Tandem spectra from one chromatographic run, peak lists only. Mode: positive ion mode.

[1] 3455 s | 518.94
```
[503.074, 60]
[415.028, 3]
[341.066, 2]
[298.750, 14]
[281.109, 100]
[221.074, 3]
```

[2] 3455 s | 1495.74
```
[1476.785, 4]
[1469.590, 100]
[1468.302, 12]
[1465.636, 4]
[1455.315, 13]
[1448.453, 4]
[1387.619, 4]
[1374.520, 5]
[1351.487, 6]
[1277.792, 4]
```

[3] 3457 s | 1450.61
```
[1416.859, 100]
[1416.239, 36]
[1409.574, 34]
[1391.786, 46]
[1388.239, 69]
[1381.382, 25]
[1359.059, 25]
[1355.870, 47]
[1331.993, 30]
[1304.544, 46]
```

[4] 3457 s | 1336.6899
```
[1313.446, 59]
[1305.234, 100]
[1301.956, 83]
[1300.190, 100]
[1298.135, 53]
[1294.376, 99]
[1282.309, 55]
[1271.311, 59]
[1215.674, 90]
[1201.422, 47]
```

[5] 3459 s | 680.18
```
[663.406, 100]
[662.524, 34]
[661.234, 35]
[632.856, 35]
[620.764, 40]
[612.845, 53]
[611.871, 31]
[610.841, 88]
[544.838, 36]
[542.796, 56]
```

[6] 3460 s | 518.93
```
[502.966, 50]
[415.102, 4]
[341.073, 2]
[298.834, 14]
[297.224, 1]
[281.040, 100]
[221.071, 3]
```

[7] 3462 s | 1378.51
```
[1368.951, 19]
[1348.243, 22]
[1344.031, 39]
[1342.900, 47]
[1342.217, 18]
[1341.061, 100]
[1304.044, 20]
[1296.091, 34]
[1262.862, 22]
[1247.501, 15]
```

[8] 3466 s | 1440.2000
```
[1421.622, 41]
[1420.060, 68]
[1413.063, 100]
[1409.615, 50]
[1403.374, 35]
[1401.158, 26]
[1378.140, 30]
[1373.856, 36]
[1360.426, 52]
[668.822, 22]
```

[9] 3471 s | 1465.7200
```
[1446.783, 86]
[1443.673, 26]
[1439.062, 28]
[1436.665, 100]
[1431.012, 46]
[1423.342, 27]
[1393.126, 35]
[1338.357, 24]
[1310.198, 23]
[1274.425, 24]
```

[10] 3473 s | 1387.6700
```
[1364.056, 100]
[1361.759, 25]
[1352.688, 31]
[1349.961, 24]
[1341.345, 21]
[1340.178, 32]
[1329.283, 22]
[1290.413, 28]
[1280.967, 30]
[1196.325, 28]
```

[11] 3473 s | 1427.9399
```
[1406.464, 17]
[1402.967, 100]
[1389.921, 17]
[1305.280, 13]
[1292.507, 14]
[1269.130, 13]
[1247.609, 27]
[1238.253, 13]
[1155.662, 15]
[1144.790, 16]
```

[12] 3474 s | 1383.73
```
[1358.702, 49]
[1351.463, 37]
[1347.437, 100]
[1346.250, 55]
[1345.117, 33]
[1328.801, 41]
[1314.884, 44]
[1263.558, 36]
[1256.289, 45]
[1250.811, 34]
```

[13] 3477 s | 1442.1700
```
[1420.347, 83]
[1419.622, 84]
[1417.537, 63]
[1413.401, 87]
[1408.049, 90]
[1405.490, 100]
[1402.380, 69]
[1394.336, 52]
[1365.262, 83]
[1034.260, 51]
```

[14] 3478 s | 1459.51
```
[1446.401, 17]
[1442.758, 27]
[1438.782, 17]
[1437.589, 13]
[1429.011, 100]
[1413.068, 15]
[1398.141, 13]
[1382.952, 13]
[1361.851, 15]
[1262.035, 18]
```

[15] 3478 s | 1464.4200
```
[1445.088, 32]
[1440.090, 19]
[1434.683, 29]
[1420.801, 100]
[1418.502, 65]
[1412.948, 24]
[1410.535, 21]
[1372.641, 35]
[1293.138, 34]
[929.326, 17]
```

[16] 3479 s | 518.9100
```
[503.040, 52]
[415.083, 4]
[341.032, 3]
[298.888, 11]
[298.200, 1]
[297.118, 2]
[281.021, 100]
[221.043, 2]
```

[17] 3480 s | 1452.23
```
[1437.734, 31]
[1422.807, 100]
[1415.494, 41]
[1413.745, 41]
[1408.801, 39]
[1405.878, 32]
[1390.215, 34]
[1385.672, 39]
[1380.088, 31]
[1312.812, 39]
```

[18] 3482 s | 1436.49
```
[1411.351, 35]
[1408.179, 65]
[1406.751, 60]
[1404.736, 86]
[1401.077, 38]
[1388.586, 100]
[1367.229, 23]
[1245.523, 18]
[1184.100, 28]
[1145.239, 30]
```

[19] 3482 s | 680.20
```
[663.359, 100]
[661.518, 28]
[622.886, 27]
[620.757, 34]
[612.762, 39]
[611.784, 22]
[610.786, 57]
[564.821, 25]
[544.725, 39]
[542.782, 44]
```

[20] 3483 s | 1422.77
```
[1401.974, 42]
[1368.691, 47]
[1291.036, 34]
[1289.876, 100]
[1289.126, 34]
[1190.049, 98]
[1177.824, 34]
[1090.032, 56]
[1078.064, 45]
[977.959, 34]
```

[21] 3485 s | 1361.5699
```
[1337.171, 56]
[1329.343, 86]
[1320.486, 83]
[1315.059, 73]
[1313.537, 93]
[1293.433, 100]
[1243.789, 51]
[1225.066, 50]
[1019.831, 73]
[772.164, 51]
```

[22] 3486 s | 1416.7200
```
[1396.750, 43]
[1389.707, 100]
[1387.820, 45]
[1384.650, 48]
[1383.639, 63]
[1380.157, 67]
[1378.629, 44]
[1373.844, 56]
[1333.432, 43]
[1331.121, 38]
```

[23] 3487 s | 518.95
```
[502.997, 57]
[415.050, 5]
[341.139, 2]
[298.814, 11]
[281.029, 100]
[221.060, 2]
```

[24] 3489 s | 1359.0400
```
[1335.042, 7]
[1333.510, 100]
[1326.297, 7]
[1325.505, 8]
[1322.975, 8]
[1301.051, 10]
[1289.999, 12]
[1288.995, 10]
[1233.749, 13]
[1119.359, 7]
```

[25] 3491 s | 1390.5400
```
[1374.192, 60]
[1366.216, 77]
[1351.229, 100]
[1345.763, 65]
[1336.044, 73]
[1327.532, 62]
[1278.916, 85]
[1277.835, 75]
[1204.895, 82]
[818.777, 57]
```

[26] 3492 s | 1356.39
```
[1339.852, 27]
[1337.565, 27]
[1332.734, 100]
[1323.044, 39]
[1312.438, 31]
[1292.926, 34]
[1278.338, 63]
[1242.397, 29]
[1207.087, 33]
[1150.309, 28]
```

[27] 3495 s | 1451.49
```
[1434.194, 36]
[1431.035, 33]
[1426.832, 24]
[1422.068, 70]
[1417.464, 64]
[1416.673, 33]
[1406.419, 31]
[1396.824, 100]
[1374.296, 36]
[1244.637, 32]
```

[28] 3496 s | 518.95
```
[503.032, 56]
[415.056, 4]
[341.129, 1]
[298.735, 14]
[296.872, 1]
[281.062, 100]
[265.204, 1]
[221.107, 2]
```

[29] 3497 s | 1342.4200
```
[1327.405, 30]
[1324.201, 45]
[1323.317, 36]
[1321.575, 38]
[1311.819, 33]
[1296.730, 32]
[1280.114, 33]
[1250.388, 100]
[1247.994, 31]
[613.631, 29]
```

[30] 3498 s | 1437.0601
```
[1419.432, 39]
[1412.282, 42]
[1409.433, 40]
[1405.992, 100]
[1405.010, 39]
[1402.818, 81]
[1387.532, 78]
[1386.632, 63]
[1384.953, 74]
[1274.198, 49]
```

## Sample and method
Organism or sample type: Prochlorococcus marinus
MS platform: LTQ XL
Preparation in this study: Total lipid extract of culture; LTQ XL mass spectrometry, positive ion mode.
Strain: MIT 9215
Extract: total lipid extract
Material: culture cells
Method: LTQ XL, positive mode
Data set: Prochlorococcus marinus str. MIT 9215 TLE positive mode
MassIVE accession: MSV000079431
